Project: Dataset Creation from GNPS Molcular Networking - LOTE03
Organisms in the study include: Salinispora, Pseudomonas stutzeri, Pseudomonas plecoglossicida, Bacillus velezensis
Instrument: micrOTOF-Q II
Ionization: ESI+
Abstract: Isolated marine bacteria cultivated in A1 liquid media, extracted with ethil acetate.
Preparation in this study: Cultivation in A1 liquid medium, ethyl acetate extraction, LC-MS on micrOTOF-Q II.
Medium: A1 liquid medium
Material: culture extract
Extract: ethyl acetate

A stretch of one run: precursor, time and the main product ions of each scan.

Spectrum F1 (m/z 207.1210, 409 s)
weak (0-15%): 90.0367 94.0531 102.0398 106.0648 107.0554 108.0546 110.0556 117.0616 118.0610 121.0846 122.0719 129.0638 132.0933 143.0619 144.0827 146.1038 154.0616 162.0899 172.0833 | strong (15-100%): 91.0482 103.0538 104.0491 105.0680 115.0497 128.0518 130.0629 131.0703

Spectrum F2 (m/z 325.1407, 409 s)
weak (0-15%): 103.0474 106.0720 108.0693 110.0659 113.0501 117.0587 122.0558 123.0844 132.0334 147.0933 263.1184 266.1105 272.1498 282.1098 284.1295 286.1111 288.2032 289.1097 293.1263 297.1653 298.1057 306.0906 308.1253 310.1293 | strong (15-100%): 305.2221 306.2136 307.1308 323.2292

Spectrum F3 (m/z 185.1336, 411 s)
weak (0-15%): 89.0345 93.0496 115.0654 115.1182 119.0624 126.0249 135.0735 140.1071 155.0466 167.0968 | strong (15-100%): 91.0454 95.0536 97.0061 97.0586 99.0627 100.0750 101.0662 105.0655 109.0739 110.1002 112.1076 113.0378 114.0817 131.0690 141.1045 168.0822 183.1021

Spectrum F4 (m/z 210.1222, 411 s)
weak (0-15%): 92.0477 100.0745 103.0487 105.0634 115.0519 120.0504 136.0477 152.0834 | strong (15-100%): 91.0485 95.0449 107.0470 108.0517 119.0466 151.0761

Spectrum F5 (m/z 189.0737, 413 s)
weak (0-15%): 91.0563 95.0855 96.0446 99.0411 100.0750 102.0269 105.0573 107.0749 108.0221 109.1011 115.0506 116.9656 118.0548 119.1130 128.0479 130.0618 144.0514 170.0447 172.0353 173.0540 | strong (15-100%): 89.0329 90.0380 116.0441 117.0550

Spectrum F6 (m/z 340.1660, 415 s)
weak (0-15%): 102.0499 107.0424 119.0602 122.0604 130.0592 134.0549 263.1053 272.0969 293.0763 304.1423 305.1221 310.1502 320.0967 320.2162 321.1145 322.1481 323.1310 325.1355 | strong (15-100%): 281.1286 282.1326 338.1148 340.1644

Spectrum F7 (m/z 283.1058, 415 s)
weak (0-15%): 100.0713 109.1086 110.9984 118.0541 121.0677 122.0769 131.0850 133.0611 135.0956 137.0731 147.0442 150.0704 242.1780 | strong (15-100%): 95.0863 96.0794 103.0567 104.0551 105.0664 107.0513 112.0692 113.0402 115.0527 134.0455 264.0758 265.1252 266.1128 267.1006 281.0922

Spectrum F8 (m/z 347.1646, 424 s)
weak (0-15%): 99.0545 103.0510 105.0666 107.0555 110.0015 114.0970 120.0955 121.0697 123.0792 125.0807 137.0503 141.1069 155.0125 164.0966 261.1219 269.1248 270.1038 282.1405 285.0947 296.1443 314.1452 319.0694 328.1935 329.1391 330.0871 331.1264 345.1518 | strong (15-100%): 347.1622

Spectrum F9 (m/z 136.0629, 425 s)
weak (0-15%): 93.9339 | strong (15-100%): 91.0463 92.0498 119.0103

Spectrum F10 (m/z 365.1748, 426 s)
weak (0-15%): 136.0604 149.0777 261.1249 349.1622 | strong (15-100%): 102.0338 347.1637 348.1664

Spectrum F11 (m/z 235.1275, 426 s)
weak (0-15%): 92.0488 102.0386 102.0891 105.0719 106.0599 115.0501 117.0563 118.0632 120.0811 122.0595 128.0619 145.0798 176.0641 | strong (15-100%): 91.0486 100.0728

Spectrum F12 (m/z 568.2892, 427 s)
weak (0-15%): 102.0335 137.0620 148.0638 284.1847 295.0899 349.1643 | strong (15-100%): 136.0609 347.1668
